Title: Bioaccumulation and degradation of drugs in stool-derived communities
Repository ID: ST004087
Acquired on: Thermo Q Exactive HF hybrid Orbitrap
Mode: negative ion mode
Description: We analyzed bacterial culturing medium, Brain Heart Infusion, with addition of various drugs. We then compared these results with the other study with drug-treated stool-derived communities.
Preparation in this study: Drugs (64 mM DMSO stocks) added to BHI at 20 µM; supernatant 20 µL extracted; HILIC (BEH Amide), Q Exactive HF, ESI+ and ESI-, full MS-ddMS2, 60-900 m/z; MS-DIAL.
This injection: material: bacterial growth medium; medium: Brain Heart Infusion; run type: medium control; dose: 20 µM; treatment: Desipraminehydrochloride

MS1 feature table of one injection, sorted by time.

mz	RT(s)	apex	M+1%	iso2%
182.031	133	1.1e6	-	-
687.421	133	9.0e5	32	-
482.299	133	5.1e5	-	-
116.017	133	4.6e5	-	-
230.153	133	4.4e5	-	-
185.165	133	3.6e5	-	-
255.035	133	3.6e5	-	-
319.094	133	3.5e5	-	-
651.325	133	3.0e5	-	-
274.141	133	2.8e5	-	-
172.957	133	2.1e5	-	-
168.832	133	1.9e5	-	-
372.156	133	1.8e5	-	-
66.284	133	1.8e5	-	-
451.179	133	1.5e5	-	-
427.185	134	1.5e6	22	40
564.260	134	1.3e6	34	45
155.865	134	8.8e5	-	-
136.891	134	7.4e5	-	-
417.218	134	7.1e5	23	-
231.098	134	4.8e5	-	-
557.333	134	4.7e5	-	-
72.942	134	4.1e5	-	-
326.116	134	3.4e5	-	-
174.946	134	3.1e5	-	-
115.920	134	2.9e5	-	-
455.192	134	2.8e5	-	-
264.099	134	2.7e5	-	-
285.076	134	2.5e5	-	-
254.151	134	2.4e5	-	-
360.178	134	2.2e5	-	-
320.135	134	2.1e5	-	-
198.954	134	1.7e5	-	-
170.833	134	1.5e5	-	-
290.139	134	8.1e5	-	-
392.212	134	7.2e5	-	-
453.195	134	6.3e5	-	-
372.144	134	4.5e5	-	-
140.975	134	4.3e5	-	-
328.113	134	2.8e5	-	-
261.055	134	2.8e5	-	-
292.136	134	2.7e5	-	-
82.971	134	1.2e6	-	-
368.102	134	6.4e5	-	-
332.126	134	6.0e5	-	-
70.945	134	5.6e5	-	-
327.135	134	4.7e5	-	-
142.972	134	4.1e5	-	-
87.972	134	3.6e5	-	-
279.099	134	3.5e5	-	-
195.976	134	3.2e5	-	-
135.894	134	3.0e5	-	-
193.979	134	2.8e5	-	-
363.112	134	2.6e5	-	-
89.969	134	2.0e5	-	-
144.969	134	1.8e5	-	-
374.141	134	1.6e5	-	-
377.150	134	1.6e5	-	-
479.264	134	1.5e5	-	-
226.048	134	1.3e5	-	-
329.127	135	1.2e6	20	29
227.069	135	6.9e5	-	-
158.045	135	5.2e5	-	-
156.847	135	2.3e5	-	-
265.083	135	1.9e5	-	-
200.067	135	9.7e5	-	-
221.024	135	8.4e5	-	-
328.094	135	7.1e5	-	-
238.041	135	6.1e5	-	-
488.262	135	5.4e5	-	-
170.056	135	5.1e5	-	-
215.082	135	4.6e5	-	-
290.104	135	4.6e5	-	-
212.056	135	2.3e5	-	-
231.044	135	2.0e5	-	-
225.088	135	1.8e5	-	-
393.214	135	1.7e5	-	-
199.072	135	1.5e5	-	-
193.090	135	1.5e5	-	-
506.272	135	1.3e5	-	-
160.061	135	1.3e5	-	-
163.839	136	1.3e6	-	-
245.114	136	9.4e5	11	-
362.186	136	7.0e5	-	-
247.049	136	6.2e5	-	-
152.002	136	5.1e5	-	-
334.178	136	5.1e5	-	-
221.033	136	5.0e5	-	-
370.154	136	4.9e5	35	-
423.181	136	4.4e5	-	-
373.177	136	4.3e5	-	-
164.002	136	4.2e5	-	-
330.167	136	3.9e5	-	-
160.834	136	3.8e5	-	-
165.836	136	3.8e5	-	-
254.067	136	3.6e5	-	-
228.037	136	3.5e5	-	-
320.102	136	3.4e5	-	-
483.246	136	3.3e5	-	-
425.193	136	3.3e5	-	-
322.118	136	3.3e5	-	-
491.215	136	3.1e5	-	-
449.181	136	2.8e5	-	-
132.867	136	2.7e5	-	-
217.083	136	2.1e5	-	-
134.864	136	2.1e5	-	-
157.862	136	2.0e5	-	-
495.205	136	2.0e5	-	-
364.185	136	1.8e5	-	-
247.076	136	1.8e5	-	-
322.098	136	1.8e5	-	-
443.288	136	1.3e5	-	-
286.141	136	1.4e6	-	-
405.155	136	1.4e6	15	36
207.836	136	1.3e6	-	-
205.839	136	1.2e6	-	-
369.178	136	1.1e6	-	-
252.057	136	8.7e5	-	-
300.157	136	6.9e5	-	-
366.180	136	6.6e5	-	-
215.067	136	6.4e5	-	-
527.192	136	5.9e5	-	-
160.880	136	5.8e5	-	-
316.151	136	5.4e5	-	-
162.878	136	5.2e5	-	-
231.931	136	4.7e5	-	-
442.231	136	4.1e5	-	-
257.114	136	3.9e5	-	-
462.246	136	3.4e5	-	-
252.112	136	2.5e5	-	-
159.029	136	2.5e5	-	-
386.157	136	2.5e5	-	-
421.204	136	8.8e5	-	-
466.231	136	4.0e5	-	-
183.082	136	2.7e5	-	-
200.092	136	1.5e5	-	-
117.018	137	1.4e6	-	-
216.135	137	5.2e5	-	-
457.163	137	4.2e5	-	-
196.072	137	3.4e5	-	-
249.088	137	3.4e5	-	-
95.807	137	3.2e5	-	-
293.139	137	3.0e5	-	-
253.094	137	2.9e5	-	-
95.809	137	2.5e5	-	-
415.202	137	2.2e5	-	-
222.088	137	1.6e5	-	-
467.192	137	1.5e6	17	-
445.129	137	1.1e6	-	-
406.118	137	1.1e6	-	-
184.072	137	8.5e5	-	-
238.004	137	8.4e5	-	-
120.927	137	5.1e5	-	-
241.038	137	5.0e5	-	-
407.172	137	4.6e5	-	-
210.077	137	4.5e5	-	-
360.977	137	3.9e5	-	-
551.320	137	3.9e5	43	-
208.114	137	3.7e5	-	-
240.001	137	3.5e5	-	-
407.925	137	1.9e5	-	-
204.079	137	1.3e5	-	-
490.079	138	4.9e5	-	-
165.068	138	4.5e5	-	-
535.029	138	4.0e5	-	-
451.068	138	3.9e5	-	-
574.041	138	3.2e5	-	-
405.928	138	3.0e5	-	-
236.104	138	2.8e5	-	-
551.153	138	2.3e5	-	-
62.008	138	2.2e5	-	-
62.009	138	2.2e5	-	-
292.076	138	2.2e5	-	-
543.190	138	2.2e5	-	-
325.000	138	2.0e5	-	-
163.482	138	1.6e5	-	-
417.226	138	1.2e6	25	-
499.918	138	7.8e5	-	-
454.967	138	6.1e5	-	-
242.078	138	5.5e5	-	-
288.084	138	4.6e5	-	-
583.879	138	3.5e5	-	-
238.131	138	3.2e5	-	-
410.170	138	3.0e5	-	-
342.178	138	2.8e5	-	-
538.929	138	2.5e5	-	-
618.991	138	2.2e5	-	-
667.841	138	2.1e5	-	-
288.851	138	2.0e5	-	-
384.155	138	1.5e5	-	-
312.193	138	1.3e5	-	-
397.246	139	6.0e5	25	-
333.122	139	3.0e5	-	-
501.916	139	2.9e5	-	-
211.062	139	1.8e5	-	-
257.068	139	1.7e5	-	-
151.060	139	1.4e6	7	-
363.179	139	9.9e5	-	-
431.230	139	5.3e5	-	-
409.184	139	5.3e5	18	-
